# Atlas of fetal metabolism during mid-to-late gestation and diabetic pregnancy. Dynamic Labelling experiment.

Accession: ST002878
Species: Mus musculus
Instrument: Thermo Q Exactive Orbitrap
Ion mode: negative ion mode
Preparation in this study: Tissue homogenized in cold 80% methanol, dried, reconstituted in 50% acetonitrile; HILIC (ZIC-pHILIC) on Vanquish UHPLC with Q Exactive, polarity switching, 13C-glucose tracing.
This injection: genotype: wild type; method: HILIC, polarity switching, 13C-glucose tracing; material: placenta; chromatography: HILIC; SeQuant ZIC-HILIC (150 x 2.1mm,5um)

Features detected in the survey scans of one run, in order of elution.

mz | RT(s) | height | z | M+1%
125.8989 | 321 | 1.3e4 | - | -
456.8331 | 321 | 1.2e4 | - | -
302.0058 | 324 | 7.0e4 | - | -
300.0080 | 324 | 6.7e4 | - | -
392.8536 | 324 | 2.3e4 | - | -
258.1815 | 324 | 2.3e4 | - | -
354.8578 | 324 | 1.1e4 | - | -
154.9584 | 324 | 1.0e4 | - | -
150.0407 | 328 | 1.7e5 | - | -
254.9324 | 328 | 8.7e4 | - | -
252.9345 | 328 | 8.5e4 | - | -
142.9159 | 328 | 6.5e4 | - | -
277.0856 | 328 | 6.1e4 | - | -
140.9179 | 328 | 5.5e4 | - | -
136.8761 | 328 | 5.1e4 | - | -
286.8897 | 328 | 4.7e4 | - | -
348.0042 | 328 | 4.2e4 | - | -
352.8609 | 328 | 3.3e4 | - | -
248.8942 | 328 | 3.1e4 | - | -
329.9763 | 328 | 1.8e4 | - | -
369.9686 | 328 | 1.6e4 | - | -
128.0703 | 331 | 9.8e4 | - | -
246.8970 | 331 | 9.2e4 | - | -
242.0401 | 331 | 8.3e4 | - | -
103.0023 | 331 | 6.9e4 | - | -
308.0120 | 331 | 6.1e4 | - | -
180.9249 | 331 | 5.8e4 | - | -
138.8740 | 331 | 5.7e4 | - | -
143.0448 | 331 | 4.1e4 | - | -
214.1073 | 331 | 3.4e4 | - | -
139.0321 | 331 | 2.9e4 | - | -
323.0908 | 331 | 1.4e4 | - | -
189.9254 | 331 | 1.3e4 | - | -
89.0414 | 331 | 1.1e4 | - | -
164.0373 | 334 | 1.4e5 | - | -
163.0387 | 334 | 1.4e5 | - | -
348.0858 | 334 | 1.1e5 | - | -
240.0213 | 334 | 9.0e4 | - | -
224.0118 | 334 | 7.6e4 | - | -
269.0538 | 334 | 6.8e4 | - | -
163.0234 | 334 | 6.2e4 | - | -
198.8910 | 334 | 5.7e4 | - | -
194.9047 | 334 | 5.4e4 | - | -
119.0488 | 334 | 5.1e4 | - | -
233.0768 | 334 | 4.9e4 | - | -
200.8882 | 334 | 3.9e4 | - | -
258.8471 | 334 | 3.7e4 | - | -
306.0755 | 334 | 2.5e4 | - | -
165.0755 | 334 | 2.1e4 | - | -
268.1044 | 334 | 2.1e4 | - | -
174.1123 | 334 | 1.6e4 | - | -
232.9236 | 338 | 6.4e4 | - | -
194.0671 | 338 | 6.3e4 | - | -
197.8066 | 338 | 3.9e4 | - | -
246.9608 | 338 | 2.7e4 | - | -
195.8096 | 338 | 2.7e4 | - | -
378.1041 | 338 | 2.4e4 | - | -
161.0555 | 338 | 1.6e4 | - | -
189.0019 | 341 | 1.7e5 | - | -
187.1075 | 341 | 1.5e5 | - | -
226.9759 | 341 | 1.2e5 | - | -
167.0123 | 341 | 1.2e5 | - | -
245.1133 | 341 | 9.4e4 | - | -
154.0165 | 341 | 8.5e4 | - | -
211.0825 | 341 | 4.1e4 | - | -
114.0183 | 341 | 3.9e4 | - | -
152.9944 | 341 | 3.1e4 | - | -
220.9917 | 341 | 2.3e4 | - | -
232.0929 | 341 | 2.1e4 | - | -
177.0392 | 341 | 1.9e4 | - | -
229.0706 | 341 | 1.5e4 | - | -
248.9724 | 341 | 1.0e4 | - | -
135.8933 | 344 | 9.5e4 | - | -
98.9654 | 344 | 9.3e4 | - | -
194.9845 | 344 | 9.1e4 | - | -
191.0548 | 344 | 8.6e4 | - | -
293.0481 | 344 | 6.8e4 | - | -
133.0127 | 344 | 6.7e4 | - | -
166.0120 | 344 | 5.0e4 | - | -
421.9285 | 344 | 4.4e4 | - | -
132.8988 | 344 | 4.0e4 | - | -
131.0334 | 344 | 3.6e4 | - | -
137.8904 | 344 | 3.4e4 | - | -
419.9320 | 344 | 3.0e4 | - | -
363.9704 | 344 | 2.4e4 | - | -
298.0230 | 344 | 2.4e4 | - | -
286.9111 | 344 | 2.4e4 | - | -
157.0103 | 344 | 2.0e4 | - | -
118.0033 | 344 | 1.5e4 | - | -
172.1409 | 344 | 1.3e4 | - | -
213.1485 | 344 | 1.2e4 | - | -
294.9924 | 347 | 1.7e5 | - | -
210.8411 | 347 | 1.5e5 | - | -
208.8441 | 347 | 1.1e5 | - | -
187.0365 | 347 | 1.1e5 | - | -
132.8664 | 347 | 9.1e4 | - | -
267.0726 | 347 | 8.8e4 | - | -
272.7942 | 347 | 8.6e4 | - | -
208.9334 | 347 | 8.6e4 | - | -
328.7555 | 347 | 8.3e4 | - | -
228.0080 | 347 | 8.1e4 | - | -
417.1784 | 347 | 8.0e4 | - | -
326.7583 | 347 | 7.8e4 | - | -
151.0248 | 347 | 7.7e4 | - | -
154.8792 | 347 | 7.3e4 | - | -
212.8382 | 347 | 6.7e4 | - | -
74.9605 | 347 | 6.4e4 | - | -
131.0448 | 347 | 6.0e4 | - | -
161.0441 | 347 | 5.4e4 | - | -
198.9530 | 347 | 5.1e4 | - | -
178.0707 | 347 | 4.9e4 | - | -
192.0219 | 347 | 4.8e4 | - | -
304.0149 | 347 | 4.5e4 | - | -
191.0661 | 347 | 4.5e4 | - | -
134.8637 | 347 | 4.4e4 | - | -
210.9305 | 347 | 4.2e4 | - | -
361.9734 | 347 | 4.0e4 | - | -
293.9961 | 347 | 3.9e4 | - | -
258.9201 | 347 | 3.9e4 | - | -
161.0077 | 347 | 3.4e4 | - | -
215.0548 | 347 | 3.1e4 | - | -
276.9307 | 347 | 3.1e4 | - | -
76.9575 | 347 | 3.0e4 | - | -
197.0920 | 347 | 2.9e4 | - | -
328.1673 | 347 | 2.6e4 | - | -
312.9075 | 347 | 2.5e4 | - | -
136.8617 | 347 | 2.4e4 | - | -
127.9975 | 347 | 2.1e4 | - | -
423.9265 | 347 | 2.0e4 | - | -
78.9571 | 347 | 2.0e4 | - | -
297.2424 | 347 | 2.0e4 | - | -
311.1142 | 347 | 1.8e4 | - | -
242.1026 | 347 | 1.7e4 | - | -
100.0026 | 347 | 1.7e4 | - | -
188.0186 | 347 | 1.7e4 | - | -
470.2239 | 347 | 1.5e4 | - | -
243.0864 | 347 | 1.4e4 | - | -
332.1242 | 351 | 4.2e4 | - | -
108.0204 | 351 | 1.0e4 | - | -
267.0243 | 354 | 7.1e4 | - | -
304.0654 | 354 | 5.8e4 | - | -
383.1129 | 354 | 5.3e4 | - | -
144.0652 | 354 | 3.9e4 | - | -
148.0614 | 354 | 2.0e4 | - | -
140.9767 | 357 | 1.3e5 | - | -
206.0455 | 357 | 9.0e4 | - | -
195.0737 | 357 | 9.0e4 | - | -
215.0460 | 357 | 5.1e4 | - | -
357.1404 | 357 | 3.6e4 | - | -
184.9663 | 357 | 2.8e4 | - | -
152.9791 | 357 | 1.9e4 | - | -
81.0444 | 357 | 1.3e4 | - | -
246.9802 | 360 | 1.5e5 | - | -
331.0013 | 360 | 1.4e5 | - | -
224.9982 | 360 | 7.3e4 | - | -
193.0705 | 360 | 6.2e4 | - | -
320.0909 | 360 | 4.2e4 | - | -
202.0821 | 360 | 3.9e4 | - | -
258.0280 | 360 | 2.9e4 | - | -
227.1025 | 360 | 2.7e4 | - | -
148.0502 | 360 | 2.2e4 | - | -
137.0344 | 360 | 2.1e4 | - | -
234.0610 | 360 | 1.6e4 | - | -
110.0345 | 360 | 1.4e4 | - | -
94.9761 | 360 | 1.2e4 | - | -
78.9654 | 360 | 9.4e3 | - | -
265.0297 | 363 | 1.3e5 | - | -
290.0673 | 363 | 8.1e4 | - | -
347.0243 | 363 | 6.6e4 | - | -
206.0294 | 363 | 6.6e4 | - | -
150.0158 | 363 | 6.1e4 | - | -
343.1134 | 363 | 6.0e4 | - | -
72.9917 | 363 | 4.5e4 | - | -
161.0554 | 363 | 4.2e4 | - | -
259.1035 | 363 | 3.6e4 | - | -
218.0771 | 363 | 3.4e4 | - | -
330.0599 | 363 | 3.2e4 | - | -
154.0607 | 363 | 2.5e4 | - | -
181.0080 | 363 | 2.4e4 | - | -
162.9974 | 363 | 2.1e4 | - | -
148.0319 | 363 | 1.8e4 | - | -
347.0727 | 363 | 1.7e4 | - | -
116.0339 | 366 | 1.6e5 | - | -
198.9997 | 366 | 1.0e5 | - | -
280.1029 | 366 | 9.3e4 | - | -
386.1421 | 366 | 4.9e4 | - | -
297.1182 | 366 | 4.8e4 | - | -
113.0229 | 366 | 4.7e4 | - | -
312.1115 | 366 | 3.9e4 | - | -
88.0026 | 366 | 3.5e4 | - | -
160.0600 | 366 | 3.5e4 | - | -
101.0177 | 366 | 1.8e4 | - | -
204.0866 | 370 | 1.7e5 | - | -
190.0345 | 370 | 1.4e5 | - | -
96.9682 | 370 | 1.3e5 | - | -
383.2021 | 370 | 1.3e5 | - | -
137.0569 | 370 | 1.2e5 | - | -
144.9740 | 370 | 1.1e5 | - | -
344.1313 | 370 | 1.1e5 | - | -
79.9554 | 370 | 9.8e4 | - | -
